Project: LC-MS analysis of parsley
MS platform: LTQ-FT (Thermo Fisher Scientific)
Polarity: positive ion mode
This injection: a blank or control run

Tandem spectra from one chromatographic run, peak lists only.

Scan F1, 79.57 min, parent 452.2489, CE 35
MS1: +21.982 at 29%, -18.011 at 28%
| mass | I(rel) |
| :--- | :--- |
| 222.1146 | 190 |
| 307.7579 | 165 |
| 319.1200 | 176 |
| 324.0851 | 187 |
| 336.0819 | 150 |
| 350.4125 | 118 |
| 385.3108 | 184 |
| 392.7048 | 161 |
| 394.2293 | 292 |
| 408.4207 | 166 |
| 411.2489 | 266 |
| 433.5138 | 309 |
| 434.2193 | 1000 |
| 435.0547 | 247 |

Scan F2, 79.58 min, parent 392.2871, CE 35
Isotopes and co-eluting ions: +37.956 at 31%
| mass | I(rel) |
| :--- | :--- |
| 149.0352 | 1000 |
| 150.0548 | 442 |
| 166.9350 | 281 |
| 168.0099 | 121 |
| 254.1351 | 102 |
| 260.8225 | 117 |
| 262.1262 | 96 |
| 272.8979 | 96 |
| 279.0392 | 320 |
| 279.8415 | 106 |
| 310.9570 | 101 |
| 330.1143 | 145 |
| 333.0753 | 112 |
| 375.2986 | 203 |

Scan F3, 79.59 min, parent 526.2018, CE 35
| mass | I(rel) |
| :--- | :--- |
| 235.9221 | 532 |
| 265.9355 | 256 |
| 269.1055 | 364 |
| 277.2177 | 304 |
| 327.2344 | 616 |
| 374.3724 | 360 |
| 435.1064 | 380 |
| 437.3848 | 315 |
| 464.7682 | 337 |
| 481.0882 | 325 |
| 484.9940 | 283 |
| 491.2957 | 481 |
| 508.3797 | 900 |
| 509.3047 | 1000 |

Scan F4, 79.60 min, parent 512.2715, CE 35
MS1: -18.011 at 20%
| mass | I(rel) |
| :--- | :--- |
| 208.8061 | 164 |
| 252.1431 | 351 |
| 265.1734 | 164 |
| 268.1141 | 164 |
| 307.1537 | 307 |
| 308.3037 | 266 |
| 340.3055 | 192 |
| 380.0104 | 229 |
| 388.2482 | 315 |
| 396.2715 | 205 |
| 454.2868 | 159 |
| 474.7311 | 404 |
| 494.2392 | 1000 |
| 495.0850 | 261 |

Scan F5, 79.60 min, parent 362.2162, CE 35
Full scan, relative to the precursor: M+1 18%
| mass | I(rel) |
| :--- | :--- |
| 169.0876 | 80 |
| 181.0804 | 75 |
| 241.2423 | 90 |
| 250.1942 | 207 |
| 284.8864 | 164 |
| 289.8943 | 72 |
| 298.3595 | 92 |
| 303.9534 | 82 |
| 312.7707 | 68 |
| 319.0536 | 102 |
| 330.9045 | 259 |
| 332.0636 | 78 |
| 344.3753 | 1000 |
| 345.1771 | 182 |

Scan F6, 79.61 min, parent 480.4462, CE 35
| mass | I(rel) |
| :--- | :--- |
| 216.1522 | 192 |
| 337.2913 | 167 |
| 364.2845 | 209 |
| 379.3508 | 164 |
| 392.0681 | 161 |
| 417.2735 | 166 |
| 421.3193 | 257 |
| 422.0462 | 164 |
| 423.1850 | 177 |
| 434.4263 | 211 |
| 438.8785 | 316 |
| 452.3224 | 187 |
| 462.2953 | 1000 |
| 463.2174 | 620 |

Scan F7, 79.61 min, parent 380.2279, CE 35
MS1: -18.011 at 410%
| mass | I(rel) |
| :--- | :--- |
| 228.1499 | 109 |
| 280.3023 | 96 |
| 293.2611 | 314 |
| 299.8626 | 90 |
| 303.2147 | 162 |
| 320.2507 | 217 |
| 321.3668 | 97 |
| 339.1443 | 224 |
| 343.4106 | 109 |
| 350.3491 | 238 |
| 352.0429 | 157 |
| 361.7391 | 493 |
| 362.4197 | 1000 |
| 363.1315 | 165 |

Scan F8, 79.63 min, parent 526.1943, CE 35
| mass | I(rel) |
| :--- | :--- |
| 277.1428 | 233 |
| 308.1815 | 241 |
| 328.3656 | 202 |
| 365.2098 | 507 |
| 396.3505 | 267 |
| 410.4434 | 625 |
| 434.3118 | 260 |
| 437.6650 | 298 |
| 438.3427 | 219 |
| 461.3796 | 295 |
| 470.2810 | 303 |
| 491.4775 | 541 |
| 508.2776 | 1000 |
| 509.4041 | 803 |

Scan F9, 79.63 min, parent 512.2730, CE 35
| mass | I(rel) |
| :--- | :--- |
| 183.0102 | 373 |
| 206.1710 | 314 |
| 266.1802 | 322 |
| 298.8954 | 324 |
| 323.1832 | 244 |
| 369.8811 | 289 |
| 437.2034 | 309 |
| 440.2653 | 300 |
| 451.2468 | 335 |
| 452.4175 | 267 |
| 454.7010 | 443 |
| 494.0408 | 896 |
| 495.0497 | 1000 |
| 496.3161 | 267 |

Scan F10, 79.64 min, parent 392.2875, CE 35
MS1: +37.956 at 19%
| mass | I(rel) |
| :--- | :--- |
| 121.0168 | 58 |
| 148.9869 | 1000 |
| 149.9763 | 298 |
| 166.8717 | 155 |
| 167.9893 | 144 |
| 171.2033 | 96 |
| 251.2685 | 87 |
| 278.9157 | 138 |
| 279.7667 | 156 |
| 334.0499 | 51 |
| 343.2808 | 145 |
| 364.2435 | 50 |
| 374.2516 | 330 |
| 375.1597 | 224 |

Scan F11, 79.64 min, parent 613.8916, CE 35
| mass | I(rel) |
| :--- | :--- |
| 351.2278 | 438 |
| 357.2549 | 629 |
| 367.1749 | 558 |
| 399.1198 | 400 |
| 453.3047 | 534 |
| 483.3953 | 547 |
| 509.3962 | 347 |
| 522.4788 | 391 |
| 567.9183 | 424 |
| 578.1929 | 406 |
| 582.0569 | 383 |
| 595.3024 | 1000 |
| 596.4922 | 384 |
| 604.8596 | 572 |

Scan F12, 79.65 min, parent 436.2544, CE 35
| mass | I(rel) |
| :--- | :--- |
| 123.1240 | 59 |
| 147.1826 | 72 |
| 203.1203 | 100 |
| 215.0658 | 54 |
| 239.2183 | 56 |
| 359.7847 | 161 |
| 361.9331 | 82 |
| 390.3056 | 290 |
| 394.0211 | 51 |
| 400.4301 | 128 |
| 417.3304 | 108 |
| 418.4302 | 1000 |
| 419.3789 | 84 |
| 426.7348 | 50 |

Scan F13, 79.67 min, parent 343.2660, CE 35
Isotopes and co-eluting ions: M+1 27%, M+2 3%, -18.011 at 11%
| mass | I(rel) |
| :--- | :--- |
| 307.1960 | 38 |
| 325.1851 | 1000 |

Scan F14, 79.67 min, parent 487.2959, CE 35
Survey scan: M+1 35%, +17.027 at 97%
| mass | I(rel) |
| :--- | :--- |
| 375.1975 | 457 |
| 431.1122 | 1000 |

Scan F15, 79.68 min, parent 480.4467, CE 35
| mass | I(rel) |
| :--- | :--- |
| 246.8688 | 220 |
| 308.0946 | 220 |
| 376.3666 | 269 |
| 380.2191 | 537 |
| 406.2580 | 235 |
| 414.8797 | 365 |
| 417.3616 | 292 |
| 420.2795 | 475 |
| 431.1703 | 374 |
| 436.4862 | 180 |
| 438.6711 | 274 |
| 442.8190 | 188 |
| 462.3718 | 1000 |
| 463.1905 | 338 |

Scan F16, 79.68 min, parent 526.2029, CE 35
| mass | I(rel) |
| :--- | :--- |
| 209.1140 | 545 |
| 309.2941 | 571 |
| 322.0528 | 542 |
| 336.2915 | 527 |
| 367.3742 | 854 |
| 382.4542 | 597 |
| 426.6647 | 520 |
| 450.8750 | 666 |
| 452.0997 | 636 |
| 455.2385 | 1000 |
| 468.5515 | 597 |
| 480.5696 | 766 |
| 494.7150 | 821 |
| 508.4080 | 966 |

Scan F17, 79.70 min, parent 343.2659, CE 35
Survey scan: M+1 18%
| mass | I(rel) |
| :--- | :--- |
| 307.2396 | 32 |
| 325.2061 | 1000 |

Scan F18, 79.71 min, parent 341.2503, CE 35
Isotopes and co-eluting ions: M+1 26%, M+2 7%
| mass | I(rel) |
| :--- | :--- |
| 121.0870 | 44 |
| 305.2898 | 36 |
| 323.2363 | 1000 |

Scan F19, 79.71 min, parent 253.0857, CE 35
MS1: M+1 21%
| mass | I(rel) |
| :--- | :--- |
| 123.0047 | 87 |
| 128.9205 | 185 |
| 151.0246 | 1000 |
| 152.0744 | 64 |
| 195.1132 | 58 |
| 197.1208 | 137 |
| 207.1100 | 51 |
| 210.0819 | 49 |
| 217.1723 | 157 |
| 225.1983 | 125 |
| 234.1440 | 75 |
| 235.1878 | 357 |
| 238.0414 | 185 |
| 253.0859 | 632 |

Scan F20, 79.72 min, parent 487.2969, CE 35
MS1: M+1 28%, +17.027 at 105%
| mass | I(rel) |
| :--- | :--- |
| 375.1175 | 333 |
| 431.1942 | 1000 |

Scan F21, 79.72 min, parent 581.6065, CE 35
| mass | I(rel) |
| :--- | :--- |
| 251.1264 | 162 |
| 293.1238 | 422 |
| 333.3043 | 190 |
| 334.9828 | 271 |
| 349.2255 | 197 |
| 406.4119 | 165 |
| 407.3247 | 209 |
| 411.3485 | 160 |
| 419.6933 | 229 |
| 507.2780 | 328 |
| 521.2986 | 339 |
| 554.2079 | 157 |
| 563.3465 | 1000 |
| 564.4844 | 386 |

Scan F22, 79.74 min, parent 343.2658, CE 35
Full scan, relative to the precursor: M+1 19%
| mass | I(rel) |
| :--- | :--- |
| 307.2256 | 50 |
| 325.3021 | 1000 |

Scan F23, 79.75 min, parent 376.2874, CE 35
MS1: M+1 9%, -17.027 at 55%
| mass | I(rel) |
| :--- | :--- |
| 157.1235 | 154 |
| 211.1434 | 187 |
| 220.8544 | 143 |
| 269.1784 | 94 |
| 292.1482 | 123 |
| 319.0513 | 306 |
| 320.0654 | 1000 |
| 326.6940 | 286 |
| 339.9055 | 225 |
| 341.0525 | 731 |
| 345.2590 | 112 |
| 356.9601 | 132 |
| 358.1673 | 915 |
| 358.9913 | 756 |

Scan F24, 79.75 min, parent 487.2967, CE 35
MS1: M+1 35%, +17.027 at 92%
| mass | I(rel) |
| :--- | :--- |
| 375.1501 | 431 |
| 431.2383 | 1000 |

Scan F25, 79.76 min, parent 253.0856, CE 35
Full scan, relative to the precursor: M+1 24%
| mass | I(rel) |
| :--- | :--- |
| 95.1301 | 71 |
| 123.0713 | 78 |
| 128.9990 | 124 |
| 151.0519 | 1000 |
| 167.1565 | 65 |
| 175.0607 | 64 |
| 193.1220 | 76 |
| 195.0735 | 130 |
| 197.0798 | 125 |
| 207.0758 | 129 |
| 217.0643 | 144 |
| 225.1551 | 183 |
| 235.1852 | 413 |
| 238.1774 | 211 |

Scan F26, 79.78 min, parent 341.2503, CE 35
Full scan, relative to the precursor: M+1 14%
| mass | I(rel) |
| :--- | :--- |
| 121.0536 | 38 |
| 247.2088 | 46 |
| 305.3168 | 36 |
| 323.2924 | 1000 |

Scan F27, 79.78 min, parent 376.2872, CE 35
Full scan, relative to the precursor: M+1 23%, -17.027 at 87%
| mass | I(rel) |
| :--- | :--- |
| 207.1302 | 216 |
| 305.8233 | 248 |
| 309.1658 | 145 |
| 313.2429 | 182 |
| 316.2143 | 230 |
| 317.3401 | 764 |
| 319.1438 | 685 |
| 319.9937 | 1000 |
| 327.2456 | 866 |
| 341.0298 | 972 |
| 344.9888 | 164 |
| 349.0522 | 144 |
| 358.1274 | 466 |
| 359.1855 | 645 |

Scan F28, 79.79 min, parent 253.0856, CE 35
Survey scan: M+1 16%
| mass | I(rel) |
| :--- | :--- |
| 129.0424 | 85 |
| 147.0975 | 46 |
| 150.9736 | 1000 |
| 168.8966 | 43 |
| 177.1694 | 45 |
| 193.1066 | 66 |
| 195.1505 | 99 |
| 197.1433 | 113 |
| 207.2206 | 71 |
| 211.0863 | 83 |
| 217.2185 | 141 |
| 225.1756 | 97 |
| 235.1378 | 345 |
| 238.1725 | 136 |

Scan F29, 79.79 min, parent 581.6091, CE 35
| mass | I(rel) |
| :--- | :--- |
| 193.1816 | 142 |
| 333.3547 | 150 |
| 349.4098 | 319 |
| 391.2247 | 249 |
| 409.2833 | 168 |
| 449.3961 | 136 |
| 461.2614 | 180 |
| 467.4434 | 288 |
| 493.4659 | 134 |
| 503.4279 | 322 |
| 521.5966 | 235 |
| 523.4582 | 168 |
| 546.5943 | 168 |
| 563.3925 | 1000 |

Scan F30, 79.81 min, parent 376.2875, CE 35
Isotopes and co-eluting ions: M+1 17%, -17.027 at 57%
| mass | I(rel) |
| :--- | :--- |
| 140.9763 | 112 |
| 254.0920 | 113 |
| 255.2583 | 193 |
| 280.8559 | 112 |
| 318.1730 | 190 |
| 318.9911 | 172 |
| 320.2356 | 1000 |
| 327.3905 | 933 |
| 335.1797 | 333 |
| 340.7722 | 714 |
| 345.0710 | 210 |
| 346.3592 | 134 |
| 348.3165 | 240 |
| 359.3241 | 600 |

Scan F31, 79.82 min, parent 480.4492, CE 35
| mass | I(rel) |
| :--- | :--- |
| 168.1546 | 236 |
| 265.2563 | 156 |
| 267.0568 | 284 |
| 292.2924 | 239 |
| 322.3509 | 155 |
| 350.1303 | 157 |
| 423.1908 | 302 |
| 427.4683 | 133 |
| 434.2555 | 227 |
| 437.2874 | 150 |
| 444.4134 | 185 |
| 445.0949 | 135 |
| 462.3734 | 1000 |
| 463.2875 | 877 |

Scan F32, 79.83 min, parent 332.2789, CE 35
| mass | I(rel) |
| :--- | :--- |
| 169.0588 | 150 |
| 191.0281 | 223 |
| 197.1536 | 81 |
| 212.8901 | 61 |
| 219.2240 | 50 |
| 255.0422 | 108 |
| 255.8987 | 76 |
| 283.1167 | 88 |
| 290.8856 | 257 |
| 297.1569 | 435 |
| 301.0046 | 76 |
| 302.2720 | 50 |
| 314.3829 | 1000 |
| 315.0637 | 827 |

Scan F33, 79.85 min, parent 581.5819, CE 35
| mass | I(rel) |
| :--- | :--- |
| 319.2920 | 161 |
| 374.2130 | 382 |
| 425.3402 | 190 |
| 451.0193 | 320 |
| 463.4922 | 210 |
| 467.3062 | 246 |
| 481.4084 | 175 |
| 493.4201 | 201 |
| 507.6798 | 163 |
| 521.3181 | 435 |
| 522.8373 | 547 |
| 525.4759 | 309 |
| 535.4491 | 530 |
| 563.2800 | 1000 |

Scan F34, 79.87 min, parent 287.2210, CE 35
| mass | I(rel) |
| :--- | :--- |
| 151.0242 | 478 |
| 174.9917 | 454 |
| 185.2070 | 75 |
| 187.0406 | 68 |
| 188.8985 | 85 |
| 222.9993 | 109 |
| 224.9186 | 342 |
| 230.9507 | 69 |
| 241.1627 | 136 |
| 242.2463 | 49 |
| 255.2579 | 1000 |
| 256.0435 | 51 |
| 269.1602 | 280 |
| 272.0080 | 117 |

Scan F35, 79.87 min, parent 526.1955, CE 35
| mass | I(rel) |
| :--- | :--- |
| 310.3547 | 297 |
| 338.2724 | 196 |
| 363.7979 | 402 |
| 395.4490 | 185 |
| 405.2672 | 193 |
| 462.9334 | 325 |
| 465.9808 | 670 |
| 473.0997 | 203 |
| 482.4965 | 226 |
| 490.8911 | 251 |
| 495.6019 | 198 |
| 507.3587 | 1000 |
| 508.4666 | 793 |
| 509.2194 | 941 |

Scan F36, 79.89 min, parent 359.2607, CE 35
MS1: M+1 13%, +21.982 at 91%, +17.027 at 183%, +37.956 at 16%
| mass | I(rel) |
| :--- | :--- |
| 210.9323 | 49 |
| 246.9631 | 36 |
| 251.0380 | 78 |
| 265.1576 | 50 |
| 296.2475 | 58 |
| 341.2088 | 1000 |
| 342.3701 | 43 |

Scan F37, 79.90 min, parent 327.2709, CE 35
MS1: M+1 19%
| mass | I(rel) |
| :--- | :--- |
| 174.9470 | 87 |
| 186.8862 | 43 |
| 197.1226 | 59 |
| 215.1666 | 39 |
| 251.0290 | 235 |
| 252.9473 | 559 |
| 255.1347 | 94 |
| 269.2286 | 46 |
| 285.1449 | 43 |
| 287.7822 | 58 |
| 293.0826 | 61 |
| 297.1805 | 47 |
| 311.1803 | 1000 |
| 312.2270 | 50 |

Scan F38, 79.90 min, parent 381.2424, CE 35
| mass | I(rel) |
| :--- | :--- |
| 265.1075 | 38 |
| 293.1762 | 38 |
| 321.1172 | 54 |
| 322.9647 | 54 |
| 335.3377 | 43 |
| 363.2123 | 1000 |

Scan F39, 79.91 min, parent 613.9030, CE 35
| mass | I(rel) |
| :--- | :--- |
| 221.1808 | 289 |
| 237.1005 | 481 |
| 295.1544 | 307 |
| 336.1362 | 255 |
| 367.2419 | 349 |
| 381.3577 | 545 |
| 419.1093 | 316 |
| 539.0810 | 346 |
| 553.2869 | 499 |
| 554.1868 | 320 |
| 555.2704 | 559 |
| 557.7697 | 382 |
| 595.2050 | 1000 |
| 596.4872 | 451 |

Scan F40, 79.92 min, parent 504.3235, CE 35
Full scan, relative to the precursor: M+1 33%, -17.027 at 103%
| mass | I(rel) |
| :--- | :--- |
| 487.2297 | 1000 |

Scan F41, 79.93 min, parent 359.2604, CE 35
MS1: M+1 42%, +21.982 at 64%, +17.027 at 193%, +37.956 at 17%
| mass | I(rel) |
| :--- | :--- |
| 124.8864 | 31 |
| 251.2133 | 144 |
| 256.8954 | 72 |
| 285.1465 | 41 |
| 296.9277 | 35 |
| 323.3870 | 68 |
| 341.2913 | 1000 |

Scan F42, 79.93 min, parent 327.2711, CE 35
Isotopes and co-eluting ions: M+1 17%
| mass | I(rel) |
| :--- | :--- |
| 123.1071 | 61 |
| 174.9258 | 88 |
| 183.1233 | 77 |
| 197.0745 | 82 |
| 213.0886 | 40 |
| 250.9186 | 206 |
| 252.9836 | 522 |
| 255.0035 | 162 |
| 283.1736 | 97 |
| 287.9984 | 51 |
| 293.3491 | 52 |
| 294.2437 | 48 |
| 297.2263 | 80 |
| 311.1830 | 1000 |

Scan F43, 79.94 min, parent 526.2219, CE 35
| mass | I(rel) |
| :--- | :--- |
| 266.1151 | 238 |
| 309.2762 | 252 |
| 335.0752 | 214 |
| 354.0837 | 367 |
| 374.1999 | 303 |
| 426.4246 | 291 |
| 466.3311 | 1000 |
| 473.5091 | 310 |
| 477.1775 | 293 |
| 480.2717 | 223 |
| 490.1855 | 372 |
| 507.2900 | 650 |
| 508.3466 | 874 |
| 509.1717 | 743 |

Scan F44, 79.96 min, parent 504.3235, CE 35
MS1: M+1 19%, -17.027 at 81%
| mass | I(rel) |
| :--- | :--- |
| 486.5696 | 136 |
| 487.2735 | 1000 |

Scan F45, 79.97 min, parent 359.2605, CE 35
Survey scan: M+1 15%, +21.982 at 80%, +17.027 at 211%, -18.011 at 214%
| mass | I(rel) |
| :--- | :--- |
| 133.0881 | 40 |
| 204.7673 | 34 |
| 235.0349 | 35 |
| 247.0652 | 54 |
| 251.0924 | 137 |
| 265.1539 | 93 |
| 285.0534 | 44 |
| 313.2076 | 80 |
| 323.0963 | 89 |
| 341.2950 | 1000 |

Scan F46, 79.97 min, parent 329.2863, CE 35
| mass | I(rel) |
| :--- | :--- |
| 156.9905 | 58 |
| 173.1302 | 47 |
| 174.9334 | 105 |
| 176.9691 | 63 |
| 181.0623 | 98 |
| 183.1561 | 102 |
| 229.0680 | 80 |
| 251.0142 | 312 |
| 252.9254 | 664 |
| 255.0731 | 204 |
| 283.0752 | 60 |
| 297.2805 | 61 |
| 311.2556 | 1000 |
| 312.1527 | 57 |

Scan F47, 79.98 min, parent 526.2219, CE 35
| mass | I(rel) |
| :--- | :--- |
| 193.2182 | 432 |
| 251.0298 | 406 |
| 327.2390 | 704 |
| 390.2729 | 685 |
| 406.4162 | 765 |
| 438.2751 | 458 |
| 452.6718 | 443 |
| 466.0869 | 571 |
| 470.3848 | 878 |
| 491.3557 | 482 |
| 495.0576 | 557 |
| 507.6202 | 900 |
| 508.4505 | 653 |
| 509.0995 | 1000 |

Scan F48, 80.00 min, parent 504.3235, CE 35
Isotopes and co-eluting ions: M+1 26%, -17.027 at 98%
| mass | I(rel) |
| :--- | :--- |
| 487.1706 | 1000 |

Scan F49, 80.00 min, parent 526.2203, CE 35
| mass | I(rel) |
| :--- | :--- |
| 294.3380 | 243 |
| 298.1457 | 279 |
| 335.2659 | 298 |
| 353.2585 | 653 |
| 386.3475 | 229 |
| 405.2372 | 315 |
| 420.1979 | 262 |
| 434.6508 | 306 |
| 437.3854 | 237 |
| 467.5633 | 622 |
| 477.2452 | 245 |
| 507.3195 | 831 |
| 508.3764 | 1000 |
| 509.3264 | 501 |

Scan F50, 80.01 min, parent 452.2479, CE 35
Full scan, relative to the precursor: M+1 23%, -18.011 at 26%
| mass | I(rel) |
| :--- | :--- |
| 280.0620 | 196 |
| 353.2518 | 307 |
| 388.4504 | 222 |
| 389.2744 | 191 |
| 392.3091 | 406 |
| 393.2195 | 405 |
| 394.3588 | 244 |
| 405.8272 | 193 |
| 407.1605 | 183 |
| 409.2293 | 141 |
| 414.1083 | 215 |
| 425.3429 | 220 |
| 434.2104 | 1000 |
| 435.3043 | 242 |

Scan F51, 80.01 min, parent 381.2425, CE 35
| mass | I(rel) |
| :--- | :--- |
| 209.0438 | 32 |
| 321.2289 | 67 |
| 323.2858 | 57 |
| 345.0790 | 47 |
| 363.2787 | 1000 |
| 364.1569 | 52 |

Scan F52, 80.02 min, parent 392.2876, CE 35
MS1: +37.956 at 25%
| mass | I(rel) |
| :--- | :--- |
| 148.9506 | 1000 |
| 149.8615 | 395 |
| 166.9417 | 188 |
| 168.0499 | 90 |
| 169.0560 | 74 |
| 230.2833 | 55 |
| 279.9558 | 240 |
| 301.7895 | 89 |
| 304.0549 | 120 |
| 339.0677 | 67 |
| 341.0333 | 121 |
| 356.9117 | 111 |
| 374.2167 | 312 |
| 375.1870 | 89 |

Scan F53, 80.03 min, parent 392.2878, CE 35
| mass | I(rel) |
| :--- | :--- |
| 126.9213 | 83 |
| 148.9111 | 1000 |
| 149.9910 | 918 |
| 157.1018 | 76 |
| 166.8534 | 66 |
| 259.9893 | 131 |
| 260.8862 | 117 |
| 279.1091 | 237 |
| 280.1009 | 220 |
| 328.1804 | 73 |
| 332.2576 | 79 |
| 343.3849 | 114 |
| 355.2650 | 94 |
| 356.1278 | 63 |

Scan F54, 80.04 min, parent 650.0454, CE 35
| mass | I(rel) |
| :--- | :--- |
| 248.9982 | 252 |
| 356.1683 | 219 |
| 369.2483 | 240 |
| 388.1240 | 240 |
| 392.3068 | 254 |
| 434.9153 | 271 |
| 447.5380 | 358 |
| 452.9630 | 381 |
| 520.4454 | 222 |
| 562.3257 | 284 |
| 606.6030 | 305 |
| 613.8065 | 657 |
| 631.5641 | 1000 |
| 632.4203 | 369 |

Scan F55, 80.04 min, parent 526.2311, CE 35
| mass | I(rel) |
| :--- | :--- |
| 298.0952 | 213 |
| 307.1147 | 255 |
| 351.2151 | 854 |
| 352.2897 | 201 |
| 353.3356 | 234 |
| 431.9267 | 197 |
| 432.9559 | 206 |
| 440.4808 | 332 |
| 466.2184 | 510 |
| 468.1271 | 182 |
| 476.9785 | 506 |
| 480.0725 | 382 |
| 490.7617 | 216 |
| 508.2840 | 1000 |

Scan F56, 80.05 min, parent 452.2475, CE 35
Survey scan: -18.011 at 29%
| mass | I(rel) |
| :--- | :--- |
| 197.0873 | 112 |
| 225.2393 | 110 |
| 250.1774 | 92 |
| 344.8869 | 115 |
| 348.3843 | 127 |
| 350.3823 | 98 |
| 382.0530 | 195 |
| 392.3734 | 288 |
| 394.1848 | 220 |
| 407.0892 | 94 |
| 411.0343 | 107 |
| 419.0932 | 107 |
| 433.6537 | 344 |
| 434.3156 | 1000 |

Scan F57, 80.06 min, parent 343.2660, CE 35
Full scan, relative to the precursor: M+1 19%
| mass | I(rel) |
| :--- | :--- |
| 308.2708 | 34 |
| 313.0169 | 32 |
| 326.2128 | 1000 |
| 327.1992 | 85 |

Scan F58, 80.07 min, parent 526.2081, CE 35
| mass | I(rel) |
| :--- | :--- |
| 227.7548 | 136 |
| 297.9782 | 214 |
| 322.1638 | 182 |
| 324.2588 | 250 |
| 366.9695 | 307 |
| 412.1693 | 193 |
| 452.1090 | 219 |
| 483.1595 | 141 |
| 485.0303 | 284 |
| 489.7132 | 141 |
| 491.2867 | 182 |
| 507.0944 | 351 |
| 508.4390 | 1000 |
| 509.4595 | 320 |

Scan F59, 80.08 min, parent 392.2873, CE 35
| mass | I(rel) |
| :--- | :--- |
| 113.0104 | 76 |
| 148.8701 | 1000 |
| 150.0014 | 218 |
| 167.0296 | 392 |
| 168.1563 | 164 |
| 261.2053 | 64 |
| 261.9093 | 62 |
| 278.9188 | 272 |
| 280.0544 | 157 |
| 335.2573 | 71 |
| 343.1702 | 243 |
| 356.9966 | 101 |
| 373.1559 | 84 |
| 374.3815 | 406 |

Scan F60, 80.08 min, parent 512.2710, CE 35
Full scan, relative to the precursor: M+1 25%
| mass | I(rel) |
| :--- | :--- |
| 275.3192 | 250 |
| 368.3232 | 306 |
| 399.2386 | 162 |
| 424.3953 | 323 |
| 437.2119 | 174 |
| 438.3146 | 602 |
| 445.2946 | 301 |
| 449.3961 | 242 |
| 463.2359 | 214 |
| 477.2164 | 222 |
| 480.7438 | 292 |
| 493.2551 | 168 |
| 494.3421 | 1000 |
| 495.1917 | 327 |

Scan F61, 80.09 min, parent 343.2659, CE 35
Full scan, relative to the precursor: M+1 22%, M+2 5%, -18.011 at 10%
| mass | I(rel) |
| :--- | :--- |
| 326.2352 | 1000 |
| 327.2338 | 59 |

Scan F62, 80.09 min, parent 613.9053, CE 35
| mass | I(rel) |
| :--- | :--- |
| 293.1408 | 463 |
| 307.0773 | 496 |
| 327.0913 | 548 |
| 367.3001 | 351 |
| 482.3551 | 359 |
| 493.4930 | 272 |
| 525.2957 | 272 |
| 553.3470 | 1000 |
| 554.3133 | 300 |
| 555.5573 | 305 |
| 567.1628 | 386 |
| 570.5892 | 319 |
| 595.4247 | 552 |
| 596.4354 | 546 |

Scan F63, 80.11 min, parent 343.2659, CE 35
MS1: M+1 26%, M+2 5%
| mass | I(rel) |
| :--- | :--- |
| 307.2781 | 38 |
| 325.2343 | 1000 |

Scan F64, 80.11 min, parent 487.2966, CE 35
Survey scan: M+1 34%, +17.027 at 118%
| mass | I(rel) |
| :--- | :--- |
| 375.1678 | 425 |
| 431.1219 | 1000 |

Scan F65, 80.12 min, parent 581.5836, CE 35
| mass | I(rel) |
| :--- | :--- |
| 279.2917 | 207 |
| 283.1247 | 311 |
| 321.3942 | 276 |
| 379.9568 | 197 |
| 395.3495 | 196 |
| 451.2498 | 217 |
| 493.3191 | 456 |
| 495.2458 | 203 |
| 507.4896 | 262 |
| 521.4404 | 184 |
| 523.3482 | 356 |
| 535.6461 | 256 |
| 563.5031 | 1000 |
| 564.4344 | 237 |

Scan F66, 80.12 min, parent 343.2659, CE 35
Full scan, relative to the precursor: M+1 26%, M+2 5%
| mass | I(rel) |
| :--- | :--- |
| 313.1910 | 44 |
| 326.1805 | 1000 |
| 327.0747 | 85 |

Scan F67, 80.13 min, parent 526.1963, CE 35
| mass | I(rel) |
| :--- | :--- |
| 166.1232 | 543 |
| 318.2010 | 412 |
| 319.2518 | 408 |
| 337.1293 | 670 |
| 396.2763 | 490 |
| 421.1467 | 512 |
| 452.4449 | 431 |
| 461.6676 | 378 |
| 479.8820 | 414 |
| 485.0535 | 375 |
| 490.7834 | 703 |
| 507.2761 | 1000 |
| 508.1710 | 413 |
| 508.9349 | 775 |

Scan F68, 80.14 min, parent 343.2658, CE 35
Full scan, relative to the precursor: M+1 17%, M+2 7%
| mass | I(rel) |
| :--- | :--- |
| 325.2222 | 1000 |

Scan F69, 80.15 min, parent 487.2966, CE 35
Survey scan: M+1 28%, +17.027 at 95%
| mass | I(rel) |
| :--- | :--- |
| 375.2431 | 412 |
| 431.2150 | 1000 |

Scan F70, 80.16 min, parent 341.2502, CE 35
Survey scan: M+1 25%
| mass | I(rel) |
| :--- | :--- |
| 121.0527 | 36 |
| 135.0770 | 46 |
| 147.0097 | 30 |
| 247.1364 | 46 |
| 305.2454 | 32 |
| 323.2303 | 1000 |

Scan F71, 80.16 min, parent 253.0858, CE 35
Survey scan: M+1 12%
| mass | I(rel) |
| :--- | :--- |
| 129.0603 | 79 |
| 150.9954 | 1000 |
| 151.9982 | 56 |
| 155.1585 | 76 |
| 166.9770 | 61 |
| 177.1066 | 66 |
| 195.1954 | 91 |
| 197.1386 | 153 |
| 206.9966 | 93 |
| 211.2009 | 66 |
| 217.2542 | 100 |
| 225.1122 | 221 |
| 235.0571 | 290 |
| 238.1088 | 230 |

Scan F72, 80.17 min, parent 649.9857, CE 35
| mass | I(rel) |
| :--- | :--- |
| 313.2087 | 359 |
| 405.1846 | 200 |
| 421.1549 | 193 |
| 443.2372 | 223 |
| 519.1509 | 366 |
| 549.2484 | 266 |
| 560.1331 | 209 |
| 585.8492 | 300 |
| 591.3836 | 306 |
| 592.5959 | 448 |
| 604.1713 | 437 |
| 614.4791 | 393 |
| 631.4637 | 1000 |
| 632.2106 | 447 |

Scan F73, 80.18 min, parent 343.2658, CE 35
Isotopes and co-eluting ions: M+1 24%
| mass | I(rel) |
| :--- | :--- |
| 325.2347 | 1000 |

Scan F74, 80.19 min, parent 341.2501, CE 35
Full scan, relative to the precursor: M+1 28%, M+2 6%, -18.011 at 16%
| mass | I(rel) |
| :--- | :--- |
| 135.0326 | 42 |
| 247.2133 | 48 |
| 305.2497 | 34 |
| 323.2141 | 1000 |

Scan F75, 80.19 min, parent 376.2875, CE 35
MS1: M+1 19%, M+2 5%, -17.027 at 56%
| mass | I(rel) |
| :--- | :--- |
| 150.8418 | 242 |
| 169.0489 | 152 |
| 220.0854 | 95 |
| 248.0732 | 121 |
| 308.9956 | 111 |
| 319.2372 | 419 |
| 320.2355 | 838 |
| 327.2376 | 101 |
| 332.7413 | 106 |
| 341.0667 | 1000 |
| 344.6797 | 104 |
| 354.6545 | 103 |
| 358.1181 | 483 |
| 359.1543 | 422 |

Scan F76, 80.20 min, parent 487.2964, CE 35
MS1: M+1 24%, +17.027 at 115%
| mass | I(rel) |
| :--- | :--- |
| 375.2408 | 415 |
| 431.1416 | 1000 |

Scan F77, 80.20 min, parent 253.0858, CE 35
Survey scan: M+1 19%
| mass | I(rel) |
| :--- | :--- |
| 123.0267 | 113 |
| 129.0001 | 109 |
| 141.0352 | 78 |
| 150.9115 | 1000 |
| 169.0281 | 71 |
| 175.1216 | 67 |
| 179.0086 | 78 |
| 195.0849 | 117 |
| 197.0691 | 215 |
| 217.2181 | 109 |
| 224.2699 | 87 |
| 225.1816 | 249 |
| 235.2225 | 432 |
| 238.1220 | 171 |

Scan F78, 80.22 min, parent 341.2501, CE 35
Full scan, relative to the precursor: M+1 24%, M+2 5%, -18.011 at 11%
| mass | I(rel) |
| :--- | :--- |
| 135.0634 | 39 |
| 247.3120 | 53 |
| 323.1990 | 1000 |

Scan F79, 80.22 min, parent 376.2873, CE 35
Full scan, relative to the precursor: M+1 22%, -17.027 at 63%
| mass | I(rel) |
| :--- | :--- |
| 122.8742 | 101 |
| 151.0556 | 243 |
| 165.1685 | 106 |
| 241.2552 | 123 |
| 264.1073 | 212 |
| 301.0578 | 204 |
| 308.0640 | 94 |
| 319.2632 | 629 |
| 320.2456 | 1000 |
| 327.0934 | 341 |
| 340.7961 | 704 |
| 344.1422 | 209 |
| 358.2329 | 933 |
| 359.3011 | 372 |

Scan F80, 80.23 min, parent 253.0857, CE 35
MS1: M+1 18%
| mass | I(rel) |
| :--- | :--- |
| 123.0092 | 53 |
| 129.0066 | 59 |
| 141.1156 | 53 |
| 147.0588 | 44 |
| 150.9418 | 1000 |
| 152.1485 | 70 |
| 177.0049 | 57 |
| 195.0685 | 55 |
| 197.1526 | 189 |
| 207.2024 | 130 |
| 211.1643 | 61 |
| 225.1953 | 300 |
| 235.0491 | 448 |
| 238.1096 | 202 |

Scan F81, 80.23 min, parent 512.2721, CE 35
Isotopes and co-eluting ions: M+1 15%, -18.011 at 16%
| mass | I(rel) |
| :--- | :--- |
| 253.0258 | 221 |
| 330.3487 | 219 |
| 394.2043 | 294 |
| 396.1257 | 219 |
| 424.2790 | 223 |
| 434.3158 | 210 |
| 459.3644 | 163 |
| 466.2393 | 325 |
| 470.7216 | 186 |
| 476.1840 | 393 |
| 477.0613 | 236 |
| 484.5511 | 403 |
| 494.8350 | 1000 |
| 495.9880 | 250 |

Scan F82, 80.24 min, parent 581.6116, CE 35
| mass | I(rel) |
| :--- | :--- |
| 269.0729 | 308 |
| 281.2658 | 562 |
| 295.3564 | 389 |
| 305.3451 | 350 |
| 351.2958 | 395 |
| 435.3766 | 265 |
| 449.2535 | 455 |
| 453.8801 | 301 |
| 507.4848 | 401 |
| 521.1164 | 681 |
| 523.4449 | 514 |
| 535.1489 | 456 |
| 551.1714 | 319 |
| 563.0966 | 1000 |

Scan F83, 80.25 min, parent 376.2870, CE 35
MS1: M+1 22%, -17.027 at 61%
| mass | I(rel) |
| :--- | :--- |
| 151.1506 | 145 |
| 195.0656 | 89 |
| 205.0918 | 117 |
| 233.1469 | 93 |
| 263.2750 | 175 |
| 315.9596 | 199 |
| 318.6889 | 115 |
| 320.2025 | 933 |
| 327.2535 | 162 |
| 335.2921 | 137 |
| 340.3920 | 223 |
| 348.7025 | 97 |
| 358.1275 | 1000 |
| 359.1138 | 344 |

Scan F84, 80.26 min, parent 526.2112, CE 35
| mass | I(rel) |
| :--- | :--- |
| 293.9136 | 318 |
| 352.0922 | 231 |
| 378.4274 | 296 |
| 396.1819 | 351 |
| 435.7532 | 308 |
| 437.4545 | 407 |
| 449.9416 | 261 |
| 452.5364 | 280 |
| 466.4167 | 966 |
| 468.3734 | 628 |
| 477.3076 | 217 |
| 507.7508 | 710 |
| 508.7769 | 1000 |
| 511.0239 | 268 |

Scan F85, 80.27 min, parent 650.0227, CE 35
| mass | I(rel) |
| :--- | :--- |
| 353.2220 | 199 |
| 372.2700 | 182 |
| 375.3996 | 214 |
| 452.4158 | 197 |
| 457.4046 | 263 |
| 533.2029 | 298 |
| 547.5721 | 288 |
| 573.6092 | 204 |
| 589.3979 | 197 |
| 593.4921 | 349 |
| 603.4192 | 275 |
| 605.3575 | 205 |
| 631.4924 | 1000 |
| 632.3571 | 518 |

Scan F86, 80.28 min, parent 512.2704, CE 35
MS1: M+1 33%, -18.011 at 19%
| mass | I(rel) |
| :--- | :--- |
| 217.0859 | 496 |
| 240.2202 | 582 |
| 295.3297 | 697 |
| 320.3796 | 531 |
| 338.3042 | 460 |
| 340.2315 | 574 |
| 419.3264 | 434 |
| 424.4045 | 715 |
| 439.4713 | 438 |
| 452.3021 | 654 |
| 476.5280 | 856 |
| 477.2794 | 1000 |
| 495.2639 | 791 |
| 495.9458 | 804 |

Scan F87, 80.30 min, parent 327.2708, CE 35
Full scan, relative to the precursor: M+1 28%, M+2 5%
| mass | I(rel) |
| :--- | :--- |
| 214.2009 | 58 |
| 227.2865 | 32 |
| 228.2635 | 32 |
| 250.1858 | 70 |
| 251.1661 | 30 |
| 252.0949 | 34 |
| 282.2871 | 57 |
| 292.2312 | 49 |
| 293.1681 | 40 |
| 296.8675 | 62 |
| 310.1838 | 1000 |
| 311.2343 | 150 |

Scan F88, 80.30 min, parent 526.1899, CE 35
| mass | I(rel) |
| :--- | :--- |
| 278.1048 | 243 |
| 295.3430 | 229 |
| 371.2029 | 277 |
| 380.1748 | 219 |
| 446.1553 | 203 |
| 459.1718 | 263 |
| 465.5016 | 211 |
| 467.8281 | 232 |
| 468.4549 | 196 |
| 469.6733 | 201 |
| 484.7729 | 205 |
| 491.2537 | 310 |
| 507.7094 | 385 |
| 508.5896 | 1000 |

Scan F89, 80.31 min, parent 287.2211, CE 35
| mass | I(rel) |
| :--- | :--- |
| 110.9258 | 179 |
| 171.1297 | 242 |
| 174.9536 | 489 |
| 184.9640 | 180 |
| 199.2285 | 155 |
| 223.0220 | 229 |
| 223.8864 | 166 |
| 225.0214 | 181 |
| 229.1889 | 195 |
| 252.1480 | 488 |
| 253.2817 | 146 |
| 255.2440 | 1000 |
| 269.1739 | 767 |
| 273.0419 | 265 |

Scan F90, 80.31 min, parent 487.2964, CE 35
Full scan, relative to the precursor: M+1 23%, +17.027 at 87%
| mass | I(rel) |
| :--- | :--- |
| 375.4365 | 185 |
| 376.3043 | 270 |
| 432.0363 | 1000 |
| 453.1325 | 37 |
| 470.2236 | 44 |
| 470.8438 | 75 |

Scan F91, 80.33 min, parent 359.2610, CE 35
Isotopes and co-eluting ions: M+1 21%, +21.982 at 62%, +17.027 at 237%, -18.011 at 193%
| mass | I(rel) |
| :--- | :--- |
| 120.9372 | 31 |
| 251.0573 | 79 |
| 265.2364 | 62 |
| 271.0128 | 39 |
| 323.0986 | 49 |
| 330.3913 | 33 |
| 341.2383 | 1000 |
| 350.1514 | 63 |
